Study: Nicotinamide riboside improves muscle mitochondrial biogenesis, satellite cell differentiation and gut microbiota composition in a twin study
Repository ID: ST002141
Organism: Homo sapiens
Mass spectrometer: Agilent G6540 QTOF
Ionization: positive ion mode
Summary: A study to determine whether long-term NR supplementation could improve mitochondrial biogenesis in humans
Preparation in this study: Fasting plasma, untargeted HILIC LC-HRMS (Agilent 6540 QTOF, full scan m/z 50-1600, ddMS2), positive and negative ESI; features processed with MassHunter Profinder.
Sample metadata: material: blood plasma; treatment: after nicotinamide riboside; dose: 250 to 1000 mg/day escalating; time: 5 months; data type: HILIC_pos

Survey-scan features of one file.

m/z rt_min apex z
364.343 5.87 8.6e2 -
312.362 5.87 6.0e2 -
130.159 5.88 1.9e3 -
308.291 5.88 7.8e2 -
243.287 5.88 6.5e2 -
138.058 5.88 5.8e2 -
141.959 5.88 4.0e2 -
279.159 5.88 3.9e2 -
198.087 5.89 2.0e3 -
483.409 5.89 8.3e2 -
208.131 5.89 7.2e2 -
145.986 5.89 5.9e2 -
122.052 5.89 4.9e2 -
182.986 5.89 4.1e2 -
140.043 5.91 9.1e2 -
173.029 5.91 8.1e2 -
243.290 5.91 6.8e2 -
791.509 5.91 5.6e2 -
378.321 5.91 4.9e2 -
76.039 5.92 6.0e2 -
101.034 5.92 5.5e2 -
251.156 5.92 4.2e2 -
284.295 5.93 1.5e3 1
193.143 5.93 9.7e2 -
174.124 5.93 4.2e2 -
147.113 5.94 1.9e3 -
227.174 5.94 7.7e2 -
148.096 5.94 5.0e2 -
316.320 5.94 4.7e2 -
310.310 5.95 1.7e3 -
261.146 5.95 1.1e3 -
439.382 5.95 8.8e2 -
167.014 5.95 6.2e2 -
251.186 5.95 6.0e2 -
170.126 5.95 4.6e2 -
237.170 5.96 5.1e2 -
195.185 5.96 4.7e2 -
143.153 5.96 4.6e2 -
176.103 5.97 9.7e2 -
283.175 5.97 5.0e2 -
149.023 5.97 5.0e2 -
171.149 5.97 4.9e2 -
164.029 5.98 1.5e3 -
189.086 5.98 7.8e2 -
600.467 5.98 6.8e2 -
116.070 5.98 4.4e2 -
546.492 5.98 4.1e2 -
350.326 5.99 1.4e3 -
150.112 5.99 7.1e2 -
84.044 5.99 5.8e2 -
782.508 5.99 5.5e2 -
146.080 5.99 5.0e2 -
162.076 5.99 4.5e2 -
228.196 6.00 2.2e3 -
198.160 6.00 1.3e3 -
171.076 6.00 1.0e3 -
335.094 6.00 4.8e2 -
428.383 6.00 4.7e2 -
295.212 6.00 4.2e2 -
288.290 6.01 1.2e3 -
614.484 6.01 8.6e2 -
189.124 6.01 8.0e2 -
572.230 6.01 5.7e2 -
111.055 6.02 6.2e2 -
210.159 6.02 5.9e2 -
213.144 6.02 4.2e2 -
187.109 6.03 1.0e3 -
208.136 6.03 7.4e2 -
197.090 6.03 6.9e2 -
223.153 6.03 4.1e2 -
295.129 6.04 8.3e2 -
199.130 6.04 7.1e2 -
212.144 6.04 5.3e2 -
383.397 6.05 8.3e2 -
784.525 6.06 4.3e2 -
203.065 6.07 6.3e2 -
658.508 6.07 4.8e2 -
469.392 6.07 4.7e2 -
182.984 6.07 4.4e2 -
89.058 6.07 4.0e2 -
262.128 6.08 9.0e2 -
141.066 6.08 5.0e2 -
116.070 6.09 6.9e2 -
428.337 6.09 5.6e2 -
416.146 6.09 5.3e2 -
141.958 6.09 5.0e2 -
180.087 6.10 9.5e2 -
203.111 6.10 5.8e2 -
272.234 6.10 5.6e2 -
216.969 6.10 4.4e2 -
79.989 6.10 4.1e2 -
312.363 6.10 4.0e2 -
64.016 6.11 1.6e3 -
382.378 6.11 1.3e3 -
184.072 6.11 9.8e2 -
512.412 6.11 9.0e2 -
239.148 6.11 8.1e2 -
435.322 6.11 7.1e2 -
167.011 6.11 5.1e2 -
325.201 6.11 4.1e2 -
395.356 6.13 7.6e2 -
708.507 6.13 5.9e2 -
145.075 6.13 4.9e2 -
316.321 6.13 4.8e2 -
540.447 6.14 9.9e2 -
312.326 6.14 6.7e2 -
164.090 6.14 5.3e2 -
333.297 6.14 4.3e2 -
162.113 6.15 9.9e2 -
152.038 6.15 9.5e2 -
137.072 6.15 5.2e2 -
134.966 6.15 3.9e2 -
364.341 6.16 9.4e2 -
483.407 6.16 6.2e2 -
103.050 6.16 5.1e2 -
142.099 6.16 4.6e2 -
171.149 6.16 4.1e2 -
322.285 6.17 6.4e2 -
285.297 6.17 4.1e2 -
212.141 6.18 7.9e2 -
226.160 6.18 6.3e2 -
109.076 6.19 7.4e2 -
181.171 6.19 5.0e2 -
378.324 6.19 4.3e2 -
223.989 6.20 7.8e2 -
276.195 6.20 7.5e2 -
311.314 6.22 5.9e2 -
513.421 6.22 5.0e2 -
413.270 6.22 4.5e2 -
277.907 6.22 4.1e2 -
663.454 6.23 1.3e3 1
394.165 6.23 9.9e2 -
199.130 6.23 8.6e2 -
436.342 6.23 8.1e2 -
145.984 6.23 5.6e2 -
363.310 6.23 4.4e2 -
226.180 6.23 4.1e2 -
339.345 6.24 1.4e3 -
358.368 6.24 5.1e2 -
125.986 6.24 4.9e2 -
195.149 6.25 4.1e2 -
162.077 6.26 9.8e2 -
336.314 6.26 5.9e2 -
210.162 6.26 4.6e2 -
333.299 6.27 4.7e2 -
161.091 6.27 3.9e2 -
139.123 6.28 8.6e2 -
171.077 6.28 5.3e2 -
282.279 6.28 4.5e2 -
266.222 6.29 6.1e2 -
112.039 6.29 3.9e2 -
369.047 6.30 2.0e3 -
331.094 6.30 1.5e3 -
132.076 6.30 1.3e3 -
159.150 6.30 1.3e3 -
264.120 6.30 1.3e3 -
809.523 6.30 9.7e2 1
499.145 6.30 9.2e2 -
226.160 6.30 6.3e2 -
371.049 6.30 5.9e2 -
609.194 6.30 5.4e2 -
349.065 6.30 4.2e2 -
124.039 6.30 3.8e2 -
315.128 6.31 2.3e3 -
492.128 6.31 2.0e3 1
184.145 6.31 1.7e3 -
152.032 6.31 1.5e3 -
488.132 6.31 1.4e3 -
151.048 6.31 1.3e3 -
514.110 6.31 1.3e3 -
510.117 6.31 1.1e3 -
337.109 6.31 9.4e2 -
578.101 6.31 9.1e2 -
346.057 6.31 8.7e2 -
521.127 6.31 5.7e2 -
643.272 6.31 5.2e2 -
682.158 6.31 5.0e2 -
546.026 6.31 4.4e2 -
322.289 6.31 4.4e2 -
167.129 6.32 7.8e2 -
175.084 6.32 6.6e2 -
227.177 6.32 5.1e2 -
196.145 6.32 5.0e2 -
90.935 6.32 4.7e2 -
199.141 6.32 4.3e2 -
359.092 6.33 1.3e3 -
198.160 6.33 5.7e2 -
213.198 6.33 5.1e2 -
644.493 6.33 4.0e2 -
145.077 6.34 4.0e2 -
227.174 6.35 6.9e2 -
141.066 6.35 4.0e2 -
105.954 6.36 1.2e3 -
162.113 6.36 9.0e2 -
104.071 6.37 1.4e3 -
451.052 6.37 4.4e2 -
123.085 6.39 1.0e3 -
280.093 6.39 9.1e2 -
142.097 6.39 8.7e2 -
390.981 6.39 8.2e2 -
493.086 6.39 7.5e2 -
312.324 6.39 5.3e2 -
735.980 6.41 8.2e2 -
736.988 6.41 7.6e2 -
257.222 6.41 4.8e2 -
87.055 6.42 2.2e3 -
336.087 6.42 8.4e2 -
116.035 6.42 4.8e2 -
1114.940 6.42 4.4e2 -
1060.011 6.43 2.1e3 1
478.063 6.43 1.8e3 -
824.071 6.43 1.8e3 1
713.000 6.43 8.1e2 -
149.023 6.43 7.7e2 -
1408.024 6.43 5.3e2 -
351.330 6.43 3.9e2 -
1435.956 6.44 1.1e3 -
787.953 6.44 8.5e2 -
303.031 6.44 6.1e2 -
1381.025 6.44 5.9e2 -
212.146 6.44 5.6e2 -
1075.978 6.44 5.4e2 -
1422.993 6.44 4.4e2 1
675.676 6.44 4.2e2 -
1383.033 6.45 2.3e3 1
1036.029 6.45 1.8e3 -
1436.953 6.45 1.8e3 1
1405.015 6.45 1.0e3 1
1382.034 6.45 9.3e2 -
428.336 6.45 7.3e2 -
1090.948 6.45 6.0e2 -
1093.958 6.45 5.4e2 -
1434.959 6.45 5.2e2 -
1237.496 6.45 5.0e2 2
1233.011 6.45 4.3e2 -
468.090 6.45 4.0e2 -
282.280 6.45 3.9e2 -
690.024 6.46 1.3e3 -
1091.948 6.46 1.2e3 -
1035.026 6.46 8.9e2 -
114.055 6.46 7.8e2 -
146.080 6.46 6.5e2 -
157.060 6.46 5.7e2 -
72.080 6.46 5.3e2 -
378.323 6.46 5.3e2 -
1063.011 6.46 4.3e2 -
714.001 6.47 2.3e3 -
302.019 6.47 1.2e3 -
786.958 6.47 7.7e2 -
143.117 6.47 6.6e2 -
1074.980 6.47 4.4e2 -
349.022 6.48 1.3e3 -
344.014 6.48 1.2e3 -
234.014 6.48 8.6e2 -
303.027 6.48 7.7e2 -
556.442 6.48 7.7e2 -
730.976 6.48 6.6e2 -
1058.011 6.48 6.3e2 -
786.952 6.48 6.1e2 -
425.366 6.48 5.9e2 -
1076.981 6.48 4.5e2 1
1459.947 6.48 4.3e2 1
1234.010 6.48 3.9e2 -
1059.007 6.49 1.4e3 -
1092.956 6.49 1.1e3 -
312.361 6.49 5.2e2 -
311.123 6.49 5.1e2 -
689.017 6.49 4.6e2 -
891.987 6.49 4.2e2 -
1089.944 6.49 4.0e2 -
363.310 6.49 4.0e2 -
232.015 6.50 9.4e2 -
788.954 6.50 4.3e2 -
614.485 6.51 7.2e2 1
152.118 6.51 6.4e2 -
746.945 6.51 6.3e2 -
336.320 6.51 5.2e2 -
382.992 6.51 4.1e2 -
516.102 6.51 4.0e2 -
789.996 6.51 4.0e2 -
141.067 6.51 3.9e2 -
1113.930 6.51 3.8e2 -
487.947 6.52 1.3e3 -
229.120 6.52 7.6e2 -
729.970 6.52 5.9e2 -
1080.986 6.52 5.5e2 1
428.191 6.53 2.3e3 1
193.142 6.53 7.7e2 -
571.462 6.53 7.1e2 -
137.071 6.53 5.0e2 -
428.340 6.53 4.2e2 -
203.066 6.53 3.9e2 -
70.065 6.54 1.8e3 -
494.068 6.54 1.2e3 -
493.063 6.54 1.2e3 -
439.382 6.54 8.7e2 -
212.143 6.54 7.8e2 -
839.070 6.54 7.0e2 -
102.055 6.54 6.8e2 -
115.087 6.54 5.6e2 -
409.370 6.54 5.3e2 -
198.085 6.55 2.3e3 -
868.120 6.55 2.2e3 1
867.114 6.55 1.7e3 -
544.095 6.55 1.7e3 1
543.086 6.55 1.1e3 -
116.070 6.55 1.1e3 -
889.093 6.55 9.9e2 -
890.102 6.55 9.7e2 -
133.097 6.55 9.1e2 -
217.155 6.55 8.4e2 -
237.233 6.55 7.4e2 -
866.111 6.55 6.8e2 -
264.119 6.56 2.0e3 -
219.099 6.56 1.4e3 -
158.092 6.56 4.7e2 -
266.222 6.56 4.6e2 -
124.039 6.56 4.3e2 -
272.236 6.56 4.3e2 -
469.393 6.56 4.0e2 -
453.391 6.57 5.0e2 -
199.134 6.57 4.9e2 -
164.092 6.58 2.0e3 -
244.190 6.58 7.9e2 -
322.286 6.58 4.9e2 -
381.986 6.59 5.9e2 -
145.076 6.59 5.4e2 -
229.198 6.59 4.4e2 -
193.144 6.60 7.0e2 -
239.148 6.60 5.2e2 -
809.940 6.60 4.6e2 -
136.112 6.61 8.6e2 -
193.140 6.61 7.9e2 -
389.974 6.61 7.4e2 -
628.497 6.61 4.4e2 -
488.949 6.61 4.0e2 -
279.160 6.62 5.5e2 -
367.991 6.63 1.6e3 -
380.337 6.63 9.4e2 -
90.935 6.63 6.8e2 -
203.063 6.63 4.1e2 -
340.353 6.63 4.0e2 -
513.420 6.63 3.9e2 -
312.362 6.65 5.2e2 -
398.977 6.66 9.2e2 -
565.568 6.66 5.4e2 -
746.960 6.67 8.0e2 1
225.128 6.67 5.6e2 -
365.104 6.67 4.7e2 -
768.941 6.67 4.4e2 -
285.297 6.67 4.2e2 -
724.981 6.68 1.0e3 1
538.537 6.68 5.3e2 -
1070.988 6.68 4.9e2 -
745.959 6.68 4.7e2 -
428.334 6.68 3.9e2 -
243.288 6.69 6.4e2 -
162.118 6.69 6.1e2 -
740.998 6.69 4.4e2 1
242.222 6.69 4.0e2 -
421.999 6.70 8.1e2 -
394.162 6.70 6.2e2 -
453.398 6.70 5.0e2 -
728.981 6.70 4.6e2 -
424.976 6.71 6.4e2 -
726.984 6.71 5.1e2 -
148.111 6.71 4.7e2 -
780.636 6.71 4.5e2 -
420.998 6.72 8.8e2 -
614.479 6.72 7.5e2 -
428.338 6.72 6.8e2 -
424.000 6.72 6.6e2 -
225.132 6.72 6.3e2 -
312.326 6.72 5.3e2 -
748.962 6.72 4.5e2 -
364.340 6.73 6.9e2 -
584.066 6.73 4.9e2 -
585.075 6.73 4.8e2 -
189.087 6.74 1.2e3 -
595.045 6.74 1.2e3 1
563.092 6.74 1.0e3 -
157.061 6.74 1.0e3 -
562.083 6.74 7.1e2 -
208.133 6.74 5.4e2 -
261.118 6.74 5.3e2 -
599.047 6.74 4.8e2 -
707.492 6.74 4.6e2 -
171.076 6.75 5.1e2 -
378.321 6.75 5.0e2 -
420.957 6.75 4.7e2 -
395.998 6.76 6.2e2 -
162.114 6.76 4.6e2 -
409.372 6.76 3.9e2 -
123.055 6.77 4.1e2 -
210.159 6.77 4.0e2 -
419.998 6.78 1.7e3 -
243.207 6.78 4.4e2 -
537.535 6.79 9.9e2 -
308.295 6.79 8.9e2 -
311.313 6.79 5.1e2 -
